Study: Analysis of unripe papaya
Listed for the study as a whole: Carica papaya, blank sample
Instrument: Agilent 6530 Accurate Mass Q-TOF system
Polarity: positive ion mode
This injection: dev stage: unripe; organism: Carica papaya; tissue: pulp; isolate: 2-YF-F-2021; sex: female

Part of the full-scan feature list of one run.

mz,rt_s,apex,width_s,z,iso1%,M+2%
194.045,115,3.3e3,2,-,-,-
415.056,115,2.0e3,6,-,-,-
513.121,115,2.0e3,3,-,-,-
757.174,115,1.4e3,3,-,-,-
194.079,116,2.7e3,2,-,-,-
529.101,116,2.0e3,2,1,41,-
659.197,116,1.8e3,3,1,49,-
150.064,116,1.7e3,4,-,-,-
193.060,116,1.5e3,4,-,-,-
347.088,116,1.5e3,1,-,-,-
197.091,116,1.4e3,3,-,-,-
595.117,116,2.3e3,3,-,-,-
529.094,116,2.0e3,3,1,42,-
152.034,116,1.6e3,4,-,-,-
183.552,116,1.5e3,4,-,-,-
269.126,116,3.7e3,2,-,-,-
428.175,116,2.4e3,3,-,-,-
143.019,116,1.9e3,8,-,-,-
164.075,116,1.9e3,3,-,-,-
199.024,116,1.4e3,2,-,-,-
274.099,117,5.3e3,3,-,-,-
298.062,117,3.2e3,6,-,-,-
432.169,117,2.6e3,1,-,-,-
235.096,117,2.3e3,5,-,-,-
400.144,117,1.7e3,2,-,-,-
593.195,117,1.5e3,5,-,-,-
246.097,117,4.6e3,5,-,-,-
448.167,117,4.5e3,3,-,-,-
166.054,117,3.2e3,3,-,-,-
385.091,117,2.5e3,3,1,25,-
183.051,117,4.9e3,5,-,-,-
102.056,117,4.7e3,5,-,-,-
192.557,117,2.8e3,4,-,-,-
363.112,117,2.6e3,2,2,42,-
190.069,117,2.1e3,3,-,-,-
591.192,117,1.8e3,2,2,56,-
362.602,117,1.7e3,2,-,-,-
128.068,117,4.3e3,1,-,-,-
462.181,117,3.4e3,2,-,-,-
162.106,117,2.1e3,1,-,-,-
126.054,117,1.8e3,4,-,-,-
355.112,118,3.2e3,2,-,-,-
328.108,118,3.1e3,4,-,-,-
312.128,118,2.4e3,3,-,-,-
371.101,118,2.2e3,2,-,-,-
274.586,118,1.5e3,2,-,-,-
365.195,118,1.4e3,3,-,-,-
821.153,118,2.0e3,10,-,-,-
174.061,118,1.5e3,2,-,-,-
447.190,118,2.2e3,5,-,-,-
638.219,118,4.1e3,3,1,37,-
235.089,118,2.5e3,2,-,-,-
625.136,118,2.1e3,2,-,-,-
182.071,118,2.0e3,2,-,-,-
533.651,119,3.7e3,2,-,-,-
462.175,119,3.0e3,1,-,-,-
256.086,119,2.3e3,1,-,-,-
355.101,119,4.1e3,1,-,-,-
457.160,119,3.3e3,3,-,-,-
652.225,119,2.5e3,2,-,-,-
793.222,119,1.5e3,3,-,-,-
155.016,119,1.5e3,1,-,-,-
867.775,119,1.4e3,2,2,90,-
703.192,119,1.4e3,2,-,-,-
705.199,119,3.5e3,5,-,-,-
221.025,119,2.9e3,4,-,-,-
687.212,119,2.8e3,3,2,63,-
231.100,119,1.8e3,2,-,-,-
241.073,120,4.5e3,2,-,-,-
129.063,120,3.9e3,4,-,-,-
435.133,120,2.6e3,3,2,62,-
335.065,120,1.8e3,4,-,-,-
695.203,120,1.5e3,3,-,-,-
606.191,120,5.1e3,4,2,61,-
684.254,120,3.8e3,4,-,-,-
371.092,120,3.5e3,2,-,-,-
777.249,120,3.2e3,4,2,67,-
121.051,120,2.9e3,1,-,-,-
542.142,120,2.7e3,6,-,-,-
622.169,120,2.7e3,4,2,55,-
687.218,120,2.5e3,4,2,72,-
867.276,120,2.3e3,5,2,61,-
353.147,120,2.0e3,4,-,-,-
487.160,120,1.7e3,2,-,-,-
666.246,120,1.6e3,3,-,-,-
135.061,120,1.5e3,2,-,-,-
875.264,120,1.4e3,5,-,-,-
262.080,120,5.1e3,3,-,-,-
504.191,120,4.7e3,3,-,-,-
280.107,120,4.3e3,4,-,-,-
246.096,120,2.6e3,2,-,-,-
614.180,120,2.3e3,5,2,52,-
191.100,120,2.1e3,4,-,-,-
526.665,120,2.9e3,5,-,-,-
713.197,120,2.8e3,5,1,33,-
519.176,121,4.1e3,5,-,-,-
223.061,121,3.5e3,4,-,-,-
400.144,121,2.8e3,2,-,-,-
187.104,121,2.6e3,3,-,-,-
607.194,121,2.4e3,3,-,-,-
308.106,121,2.1e3,5,-,-,-
524.195,121,1.6e3,3,-,-,-
165.065,121,1.5e3,5,-,-,-
243.063,121,3.9e3,7,-,-,-
164.067,121,3.0e3,3,-,-,-
224.111,121,2.1e3,2,-,-,-
109.028,121,5.1e3,5,-,-,-
362.599,121,2.3e3,2,-,-,-
81.033,121,2.1e3,5,-,-,-
275.098,121,1.8e3,3,-,-,-
205.110,121,4.8e3,2,-,-,-
323.144,121,3.2e3,2,-,-,-
55.019,121,2.4e3,5,-,-,-
73.029,121,2.4e3,15,-,-,-
144.065,122,4.6e3,9,-,-,-
370.082,122,5.2e3,7,-,-,-
161.091,122,3.8e3,5,-,-,-
381.230,122,2.7e3,3,-,-,-
226.032,122,1.8e3,4,-,-,-
162.079,122,3.9e3,4,-,-,-
367.166,122,2.7e3,2,-,-,-
57.034,122,2.0e3,4,-,-,-
217.079,122,2.0e3,7,-,-,-
807.177,122,1.9e3,8,-,-,-
363.111,122,4.5e3,5,2,43,-
837.129,122,2.7e3,7,1,39,-
238.097,122,2.3e3,3,-,-,-
71.067,122,2.1e3,5,-,-,-
739.160,123,2.8e3,8,-,-,-
208.038,123,2.2e3,1,-,-,-
147.026,123,3.2e3,5,-,-,-
625.146,123,2.6e3,9,-,-,-
806.180,123,2.5e3,8,-,-,-
396.032,123,1.4e3,7,-,-,-
707.203,123,3.1e3,4,1,45,25
114.054,123,1.8e3,5,-,-,-
428.089,123,2.5e3,5,-,-,-
362.595,123,2.5e3,3,-,-,-
495.014,123,2.1e3,2,-,-,-
289.557,123,2.0e3,3,-,-,-
215.065,123,1.8e3,3,-,-,-
193.055,124,4.7e3,7,-,-,-
298.060,124,4.4e3,7,-,-,-
463.067,124,4.3e3,6,-,-,-
208.031,124,2.6e3,3,-,-,-
338.305,124,2.4e3,3,-,-,-
115.085,124,2.3e3,3,-,-,-
295.008,124,2.1e3,6,-,-,-
397.041,124,1.7e3,7,-,-,-
118.080,124,1.6e3,3,-,-,-
371.098,124,3.3e3,6,-,-,-
446.096,124,2.8e3,5,-,-,-
379.090,124,2.8e3,5,-,-,-
350.205,124,2.0e3,4,-,-,-
162.074,124,2.9e3,3,-,-,-
462.072,124,2.3e3,4,-,-,-
577.102,124,1.8e3,7,1,29,-
187.096,124,1.5e3,2,-,-,-
260.109,124,4.7e3,8,-,-,-
199.096,124,3.0e3,4,-,-,-
215.060,124,1.7e3,2,-,-,-
414.044,125,4.3e3,8,-,-,-
349.070,125,2.2e3,4,-,-,-
199.022,125,2.1e3,3,-,-,-
495.021,125,2.0e3,2,-,-,-
324.012,125,2.0e3,9,-,-,-
221.024,125,1.9e3,3,-,-,-
410.048,125,1.7e3,5,-,-,-
298.131,125,1.7e3,2,-,-,-
263.066,125,3.2e3,3,-,-,-
377.137,125,2.2e3,4,-,-,-
539.189,125,1.8e3,4,1,37,-
254.119,125,1.6e3,7,-,-,-
321.152,125,1.4e3,3,-,-,-
385.090,125,4.9e3,10,1,21,-
155.019,125,3.9e3,7,-,-,-
157.096,125,3.4e3,5,-,-,-
234.988,125,2.7e3,10,-,-,-
174.044,125,2.6e3,5,-,-,-
216.979,125,1.6e3,11,-,-,-
209.124,125,1.4e3,2,-,-,-
415.049,125,5.0e3,3,-,-,-
425.171,125,3.4e3,7,-,-,-
290.575,125,3.1e3,6,-,-,-
513.022,125,1.9e3,3,-,-,-
275.992,125,1.9e3,7,-,-,-
185.033,125,1.6e3,3,-,-,-
294.003,125,1.4e3,2,-,-,-
213.061,126,3.0e3,5,-,-,-
599.271,126,2.5e3,4,-,-,-
219.094,126,2.1e3,3,-,-,-
270.098,126,1.7e3,4,-,-,-
415.052,126,4.4e3,9,-,-,-
158.081,126,3.3e3,8,-,-,-
275.156,126,2.8e3,7,-,-,-
115.088,126,2.1e3,4,-,-,-
283.588,126,1.5e3,6,-,-,-
129.051,126,1.5e3,2,-,-,-
332.959,126,1.4e3,3,-,-,-
649.261,126,1.4e3,5,-,-,-
